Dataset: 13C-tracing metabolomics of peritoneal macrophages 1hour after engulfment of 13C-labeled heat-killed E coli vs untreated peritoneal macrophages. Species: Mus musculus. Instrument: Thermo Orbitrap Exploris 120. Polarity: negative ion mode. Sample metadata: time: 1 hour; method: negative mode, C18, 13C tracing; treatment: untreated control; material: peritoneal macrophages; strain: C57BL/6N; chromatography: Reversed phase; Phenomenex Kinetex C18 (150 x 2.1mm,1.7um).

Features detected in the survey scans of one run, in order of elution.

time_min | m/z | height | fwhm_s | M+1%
2.26 | 332.174 | 1.8e5 | 3 | -
2.27 | 197.155 | 9.7e5 | 2 | -
2.27 | 838.561 | 5.7e5 | 8 | -
2.27 | 397.254 | 3.2e5 | 8 | -
2.27 | 831.504 | 2.7e5 | 1 | -
2.27 | 527.450 | 2.7e5 | 1 | -
2.27 | 397.296 | 2.4e5 | 6 | -
2.27 | 357.265 | 2.4e5 | 8 | -
2.27 | 173.118 | 1.9e5 | 2 | -
2.27 | 790.537 | 9.7e5 | 10 | 61
2.27 | 812.545 | 8.8e5 | 14 | -
2.27 | 596.526 | 8.2e5 | 10 | -
2.27 | 613.033 | 6.1e5 | 2 | -
2.27 | 743.489 | 4.4e5 | 1 | -
2.27 | 409.262 | 2.1e5 | 5 | -
2.27 | 287.114 | 1.9e5 | 18 | -
2.27 | 217.108 | 1.9e5 | 7 | -
2.27 | 253.181 | 1.8e5 | 2 | -
2.27 | 339.193 | 1.6e5 | 5 | -
2.27 | 160.935 | 1.4e5 | 3 | -
2.28 | 371.280 | 6.3e5 | 2 | -
2.28 | 742.539 | 4.2e5 | 26 | -
2.28 | 107.015 | 3.1e5 | 1 | -
2.28 | 389.335 | 3.1e5 | 3 | -
2.28 | 806.500 | 2.7e5 | 13 | -
2.28 | 295.228 | 2.6e5 | 9 | -
2.28 | 729.563 | 2.2e5 | 6 | -
2.28 | 87.617 | 2.0e5 | 10 | -
2.28 | 586.531 | 2.0e5 | 6 | -
2.28 | 842.590 | 1.8e5 | 2 | -
2.28 | 194.049 | 1.5e5 | 3 | -
2.28 | 572.482 | 6.9e5 | 7 | 40
2.28 | 355.285 | 5.7e5 | 2 | -
2.28 | 469.292 | 3.3e5 | 12 | -
2.28 | 728.524 | 1.8e5 | 4 | -
2.28 | 313.175 | 1.7e5 | 2 | -
2.28 | 749.533 | 9.0e5 | 22 | -
2.28 | 600.504 | 2.9e5 | 10 | -
2.28 | 847.625 | 2.1e5 | 26 | -
2.28 | 767.523 | 1.8e5 | 2 | -
